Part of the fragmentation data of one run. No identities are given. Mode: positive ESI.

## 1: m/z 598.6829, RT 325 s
|m/z|Height|
|:---|:---|
|120.082|0.14|
|129.103|0.14|
|133.086|0.29|
|159.092|0.11|
|166.088|0.26|
|175.119|0.11|
|177.111|0.24|
|180.102|0.19|
|187.110|0.10|
|287.148|0.10|
|303.168|0.17|
|327.170|0.11|
|344.171|0.15|
|345.179|0.71|
|346.181|0.39|
|470.261|1.00|
|471.267|0.75|
|472.269|0.29|
|525.284|0.16|
|569.316|0.13|
|595.345|0.59|
|596.350|0.59|

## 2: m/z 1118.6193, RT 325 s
|m/z|Height|
|:---|:---|
|204.087|0.09|
|227.176|0.09|
|248.121|0.19|
|256.143|0.08|
|284.136|0.13|
|303.168|0.07|
|326.241|0.17|
|327.245|0.06|
|385.188|0.10|
|425.308|0.14|
|475.286|0.07|
|513.244|0.08|
|531.253|1.00|
|531.317|0.07|
|532.258|0.27|
|533.262|0.07|
|588.370|0.19|
|694.318|0.23|
|695.319|0.10|
|793.372|0.07|
|871.518|0.10|
|1118.620|0.23|

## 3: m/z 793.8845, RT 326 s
|m/z|Height|
|:---|:---|
|120.080|0.09|
|129.101|0.10|
|133.086|0.18|
|136.074|0.12|
|159.086|0.08|
|169.096|0.09|
|177.111|0.06|
|187.144|0.13|
|261.155|0.08|
|279.131|1.00|
|280.135|0.19|
|283.196|0.07|
|305.157|0.07|
|313.109|0.07|
|327.195|0.07|
|349.178|0.09|
|350.169|0.17|
|351.174|0.07|
|377.143|0.10|
|393.208|0.07|
|563.275|0.08|
|573.264|0.08|

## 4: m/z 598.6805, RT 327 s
|m/z|Height|
|:---|:---|
|110.071|0.12|
|120.081|0.16|
|124.081|0.13|
|133.085|0.34|
|156.074|0.12|
|166.087|0.26|
|175.121|0.11|
|177.113|0.29|
|180.100|0.27|
|239.151|0.12|
|301.113|0.12|
|303.169|0.14|
|344.167|0.17|
|345.176|0.98|
|346.181|0.57|
|347.182|0.15|
|470.263|1.00|
|471.263|0.85|
|472.263|0.31|
|590.271|0.11|
|595.344|0.71|
|596.346|0.57|

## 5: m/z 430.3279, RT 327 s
|m/z|Height|
|:---|:---|
|100.073|0.03|
|107.086|0.02|
|110.061|0.03|
|116.067|0.02|
|128.069|0.31|
|129.072|0.03|
|140.107|0.06|
|147.114|0.03|
|156.100|0.04|
|161.131|0.08|
|169.064|0.02|
|180.100|0.07|
|211.129|0.02|
|215.070|0.03|
|255.209|0.03|
|273.216|0.07|
|275.196|0.03|
|293.207|0.03|
|397.122|0.02|
|412.317|0.03|
|415.118|0.03|
|430.327|1.00|

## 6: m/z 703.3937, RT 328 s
|m/z|Height|
|:---|:---|
|120.078|0.15|
|130.063|0.09|
|180.102|0.16|
|187.140|0.11|
|201.118|0.10|
|215.137|0.76|
|216.137|0.14|
|217.129|0.13|
|221.098|0.09|
|229.148|0.13|
|235.105|0.39|
|236.088|0.09|
|263.100|1.00|
|263.138|0.15|
|264.102|0.23|
|301.153|0.09|
|303.164|0.10|
|373.102|0.10|
|376.184|0.67|
|377.186|0.15|
|430.326|0.16|
|431.331|0.12|

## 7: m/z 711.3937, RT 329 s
|m/z|Height|
|:---|:---|
|129.101|0.14|
|136.075|0.17|
|199.141|0.15|
|199.178|0.54|
|200.182|0.13|
|213.157|0.09|
|215.138|0.08|
|227.173|1.00|
|228.177|0.08|
|230.111|0.10|
|235.142|0.07|
|256.141|0.09|
|305.159|0.07|
|312.225|0.08|
|326.239|0.42|
|417.714|0.11|
|420.151|0.13|
|425.305|0.08|
|438.158|0.25|
|439.165|0.18|
|499.745|0.09|
|551.284|0.08|

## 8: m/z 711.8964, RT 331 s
|m/z|Height|
|:---|:---|
|120.081|0.30|
|129.100|0.25|
|136.076|0.37|
|159.090|0.39|
|180.102|0.19|
|183.145|0.18|
|185.161|0.17|
|199.178|0.52|
|201.124|0.18|
|213.155|0.16|
|227.173|1.00|
|246.076|0.15|
|284.134|0.20|
|286.130|0.16|
|301.153|0.18|
|320.123|0.18|
|326.241|0.37|
|420.153|0.25|
|425.314|0.28|
|438.161|0.71|
|439.167|0.21|
|499.236|0.17|

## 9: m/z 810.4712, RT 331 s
|m/z|Height|
|:---|:---|
|113.058|0.27|
|114.068|0.23|
|120.078|0.27|
|129.101|0.60|
|132.081|0.24|
|133.084|0.84|
|134.087|0.31|
|136.074|0.29|
|166.082|0.25|
|177.111|1.00|
|180.101|0.32|
|197.124|0.28|
|221.138|0.31|
|254.145|0.23|
|301.162|0.23|
|303.166|0.38|
|327.199|0.25|
|371.227|0.28|
|459.276|0.25|
|460.284|0.24|
|478.147|0.29|
|525.274|0.24|

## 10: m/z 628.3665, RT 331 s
|m/z|Height|
|:---|:---|
|110.069|0.37|
|120.079|0.75|
|124.074|0.33|
|133.086|0.46|
|134.093|0.46|
|136.075|0.39|
|145.024|0.30|
|159.091|0.33|
|166.085|0.48|
|180.102|1.00|
|185.088|0.35|
|187.086|0.30|
|200.144|0.35|
|201.122|0.35|
|203.074|0.30|
|229.152|0.69|
|263.145|0.39|
|300.165|0.38|
|301.150|0.45|
|303.171|0.38|
|311.090|0.37|
|328.225|0.33|

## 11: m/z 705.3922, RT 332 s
|m/z|Height|
|:---|:---|
|126.052|0.08|
|136.074|0.05|
|144.065|0.18|
|162.075|0.81|
|163.078|0.08|
|180.086|0.18|
|227.141|0.05|
|236.091|0.13|
|263.134|0.07|
|295.242|0.06|
|319.241|0.11|
|337.251|0.58|
|338.253|0.11|
|355.258|0.05|
|490.293|1.00|
|491.296|0.37|
|492.299|0.09|
|508.302|0.17|
|509.305|0.10|
|526.316|0.09|
|544.322|0.07|
|705.392|0.09|

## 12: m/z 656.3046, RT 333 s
|m/z|Height|
|:---|:---|
|120.080|0.57|
|132.101|0.45|
|133.085|0.34|
|156.074|0.30|
|166.085|0.43|
|175.089|0.75|
|180.101|0.55|
|185.054|0.40|
|187.146|0.33|
|201.122|0.50|
|202.082|0.40|
|203.084|0.69|
|207.113|0.53|
|230.076|1.00|
|235.108|0.30|
|246.091|0.52|
|247.126|0.54|
|260.105|0.92|
|315.110|0.32|
|333.122|0.43|
|344.145|0.37|
|373.189|0.42|

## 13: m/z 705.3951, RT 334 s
|m/z|Height|
|:---|:---|
|120.082|0.06|
|144.065|0.14|
|162.076|0.51|
|180.089|0.19|
|209.129|0.07|
|215.138|0.11|
|227.143|0.06|
|229.154|0.07|
|236.091|0.09|
|299.138|0.07|
|319.240|0.12|
|337.252|0.37|
|338.256|0.13|
|355.261|0.05|
|380.183|0.06|
|490.295|1.00|
|491.298|0.25|
|492.301|0.06|
|508.303|0.18|
|509.307|0.06|
|526.312|0.06|
|705.394|0.14|

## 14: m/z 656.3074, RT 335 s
|m/z|Height|
|:---|:---|
|120.081|0.44|
|124.077|0.40|
|126.059|0.28|
|129.102|0.45|
|133.085|0.57|
|147.114|0.28|
|164.074|0.26|
|180.103|1.00|
|201.122|0.29|
|202.084|0.29|
|202.133|0.27|
|203.083|0.55|
|215.150|0.26|
|235.108|0.41|
|240.134|0.30|
|246.128|0.32|
|247.126|0.53|
|260.110|0.30|
|289.152|0.30|
|301.151|0.36|
|303.169|0.30|
|481.253|0.36|

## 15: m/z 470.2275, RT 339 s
|m/z|Height|
|:---|:---|
|124.079|0.04|
|180.102|0.12|
|284.123|0.03|
|287.141|0.03|
|317.151|0.05|
|327.135|0.07|
|345.144|1.00|
|346.148|0.33|
|347.145|0.06|
|434.109|0.04|

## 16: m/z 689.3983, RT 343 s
|m/z|Height|
|:---|:---|
|136.077|0.42|
|144.068|0.21|
|162.076|1.00|
|166.085|0.34|
|180.100|0.40|
|184.107|0.24|
|197.131|0.26|
|211.143|0.35|
|215.139|0.35|
|274.147|0.21|
|289.155|0.23|
|301.154|0.28|
|303.162|0.20|
|304.161|0.22|
|397.100|0.23|
|420.157|0.22|
|436.152|0.21|
|438.166|0.96|
|492.307|0.59|
|510.329|0.22|
|528.328|0.25|
|687.192|0.24|

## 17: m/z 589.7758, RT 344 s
|m/z|Height|
|:---|:---|
|114.055|0.30|
|120.080|0.28|
|129.104|0.39|
|136.076|0.54|
|156.073|0.26|
|157.132|0.26|
|159.090|1.00|
|166.082|0.60|
|178.050|0.27|
|180.104|0.60|
|186.086|0.39|
|187.087|0.40|
|212.094|0.42|
|244.107|0.28|
|255.081|0.31|
|299.175|0.27|
|343.165|0.42|
|344.145|0.26|
|349.147|0.31|
|419.220|0.35|
|557.160|0.29|
|572.178|0.33|

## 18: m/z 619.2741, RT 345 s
|m/z|Height|
|:---|:---|
|166.083|0.10|
|180.101|0.20|
|289.941|0.10|
|290.926|0.10|
|311.100|0.54|
|312.105|0.11|
|329.111|0.88|
|330.115|0.26|
|331.953|0.17|
|393.971|0.21|
|413.974|0.13|
|415.973|0.17|
|455.984|0.27|
|457.983|0.09|
|475.993|0.21|
|476.177|0.09|
|477.988|0.34|
|494.190|0.64|
|495.195|0.22|
|540.004|1.00|
|558.014|0.32|
|619.276|0.44|

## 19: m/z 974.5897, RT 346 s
|m/z|Height|
|:---|:---|
|120.078|0.27|
|133.086|0.25|
|184.074|0.16|
|199.185|0.18|
|200.140|0.17|
|227.174|0.26|
|261.158|0.27|
|289.150|0.16|
|295.150|0.25|
|303.170|0.24|
|340.257|0.23|
|401.240|1.00|
|402.241|0.23|
|461.282|0.20|
|488.266|0.37|
|510.321|0.17|
|557.351|0.16|
|574.356|0.21|
|620.219|0.17|
|668.157|0.16|
|821.490|0.21|
|974.590|0.27|

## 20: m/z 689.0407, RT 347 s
|m/z|Height|
|:---|:---|
|120.081|0.26|
|129.102|0.92|
|136.074|1.00|
|165.055|0.85|
|166.085|0.41|
|180.102|0.36|
|182.079|0.97|
|183.081|0.26|
|188.070|0.22|
|193.125|0.23|
|207.112|0.23|
|215.139|0.35|
|229.117|0.24|
|232.056|0.23|
|243.131|0.24|
|253.119|0.26|
|289.155|0.24|
|298.092|0.37|
|301.147|0.33|
|438.165|0.36|
|484.313|0.24|
|672.357|0.25|

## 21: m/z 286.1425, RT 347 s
|m/z|Height|
|:---|:---|
|93.071|0.10|
|103.053|0.12|
|108.080|0.10|
|131.047|0.41|
|135.045|0.14|
|135.090|0.45|
|141.069|1.00|
|149.062|0.11|
|153.995|0.21|
|169.064|0.80|
|170.070|0.14|
|172.005|0.38|
|173.057|0.13|
|185.072|0.11|
|187.075|0.18|
|197.060|0.24|
|198.089|0.17|
|201.057|0.13|
|215.072|0.18|
|215.114|0.17|
|243.111|0.55|
|271.108|0.68|

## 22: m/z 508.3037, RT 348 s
|m/z|Height|
|:---|:---|
|105.073|0.27|
|109.100|0.16|
|129.104|0.16|
|147.074|0.17|
|149.097|0.17|
|159.115|0.40|
|180.103|0.33|
|183.149|0.16|
|199.147|0.38|
|213.162|0.24|
|218.081|0.23|
|228.183|0.19|
|229.158|0.16|
|236.095|0.27|
|247.169|0.16|
|291.113|0.19|
|301.152|0.16|
|319.243|0.25|
|355.262|1.00|
|454.331|0.17|
|490.299|0.23|
|491.292|0.16|

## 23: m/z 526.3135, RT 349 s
|m/z|Height|
|:---|:---|
|136.038|0.32|
|147.118|0.28|
|154.049|0.26|
|171.115|0.21|
|191.144|0.18|
|199.147|0.68|
|213.160|0.47|
|218.079|0.48|
|220.094|0.23|
|227.140|0.22|
|227.181|0.33|
|236.091|1.00|
|237.094|0.18|
|241.194|0.23|
|250.107|0.24|
|295.244|0.19|
|319.239|0.47|
|337.251|0.69|
|338.255|0.19|
|403.185|0.26|
|490.294|0.89|
|491.294|0.51|

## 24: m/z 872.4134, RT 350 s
|m/z|Height|
|:---|:---|
|127.088|0.16|
|129.098|0.15|
|143.118|0.46|
|175.087|0.49|
|175.119|0.45|
|203.084|0.61|
|229.155|0.18|
|244.129|0.73|
|246.090|0.18|
|260.105|1.00|
|261.113|0.21|
|302.151|0.24|
|304.158|0.21|
|345.195|0.88|
|373.191|0.42|
|374.194|0.24|
|451.227|0.36|
|504.228|0.17|
|564.312|0.28|
|565.316|0.19|
|793.385|0.30|
|794.378|0.15|

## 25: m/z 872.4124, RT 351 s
|m/z|Height|
|:---|:---|
|120.081|0.26|
|127.087|0.29|
|136.073|0.22|
|143.117|0.39|
|175.090|0.28|
|175.119|0.26|
|180.101|0.23|
|203.086|0.65|
|204.088|0.20|
|244.127|0.74|
|260.107|1.00|
|272.158|0.20|
|286.138|0.20|
|302.150|0.27|
|303.168|0.21|
|304.165|0.32|
|345.193|0.37|
|346.199|0.20|
|373.188|0.30|
|429.236|0.22|
|564.316|0.27|
|793.377|0.20|

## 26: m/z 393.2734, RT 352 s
|m/z|Height|
|:---|:---|
|119.088|0.11|
|121.065|0.17|
|135.079|0.14|
|136.077|0.17|
|147.077|0.12|
|160.079|0.11|
|163.071|0.12|
|166.088|0.14|
|169.106|0.14|
|174.059|0.12|
|180.099|0.24|
|183.083|0.13|
|197.131|0.17|
|203.108|0.15|
|206.075|0.12|
|215.109|0.16|
|231.091|0.13|
|272.129|1.00|
|303.019|0.12|
|335.184|0.13|
|347.130|0.14|
|361.080|0.15|

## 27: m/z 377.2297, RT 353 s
|m/z|Height|
|:---|:---|
|117.071|0.05|
|125.084|0.05|
|139.036|0.09|
|148.037|0.05|
|148.075|0.05|
|180.102|0.04|
|182.119|0.07|
|183.119|0.04|
|216.100|0.06|
|230.120|0.08|
|252.128|0.04|
|261.182|0.17|
|262.187|0.06|
|268.155|0.04|
|289.155|0.06|
|301.158|0.08|
|329.191|0.05|
|341.184|0.05|
|358.151|0.07|
|359.217|0.20|
|375.220|0.04|
|377.230|1.00|

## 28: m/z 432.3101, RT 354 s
|m/z|Height|
|:---|:---|
|105.073|0.09|
|112.076|0.10|
|120.080|0.09|
|135.029|0.08|
|135.116|0.07|
|139.109|0.10|
|146.025|0.10|
|147.115|0.15|
|155.106|0.11|
|163.113|0.07|
|193.121|0.17|
|211.133|0.14|
|245.187|0.08|
|273.220|0.10|
|277.214|0.15|
|293.209|0.26|
|294.214|0.09|
|301.152|0.09|
|414.336|1.00|
|415.339|0.22|
|416.343|0.09|
|430.325|0.11|

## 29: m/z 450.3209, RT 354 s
|m/z|Height|
|:---|:---|
|107.084|0.12|
|109.101|0.14|
|110.071|0.16|
|151.111|0.27|
|156.100|0.13|
|161.133|0.29|
|165.089|0.37|
|166.092|0.14|
|180.103|0.15|
|193.125|0.14|
|255.212|0.15|
|263.200|0.17|
|273.221|0.70|
|274.222|0.18|
|291.194|0.19|
|292.196|0.12|
|383.297|0.22|
|430.332|1.00|
|431.334|0.70|
|432.336|0.19|
|448.279|0.13|
|448.340|0.19|

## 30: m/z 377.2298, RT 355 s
|m/z|Height|
|:---|:---|
|124.077|0.24|
|140.041|0.19|
|161.022|0.19|
|162.093|0.37|
|182.118|0.33|
|201.082|0.19|
|216.101|0.34|
|230.172|0.16|
|239.102|0.16|
|243.149|0.25|
|252.126|0.29|
|254.050|0.19|
|261.182|0.27|
|269.168|0.20|
|285.167|0.18|
|295.196|0.17|
|298.178|0.16|
|301.156|0.24|
|306.135|0.20|
|326.069|0.16|
|357.163|0.24|
|377.235|1.00|

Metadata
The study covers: Homo sapiens, Rattus norvegicus
Instrument: maXis
Preparation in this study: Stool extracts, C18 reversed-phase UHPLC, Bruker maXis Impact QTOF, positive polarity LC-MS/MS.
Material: stool
Method: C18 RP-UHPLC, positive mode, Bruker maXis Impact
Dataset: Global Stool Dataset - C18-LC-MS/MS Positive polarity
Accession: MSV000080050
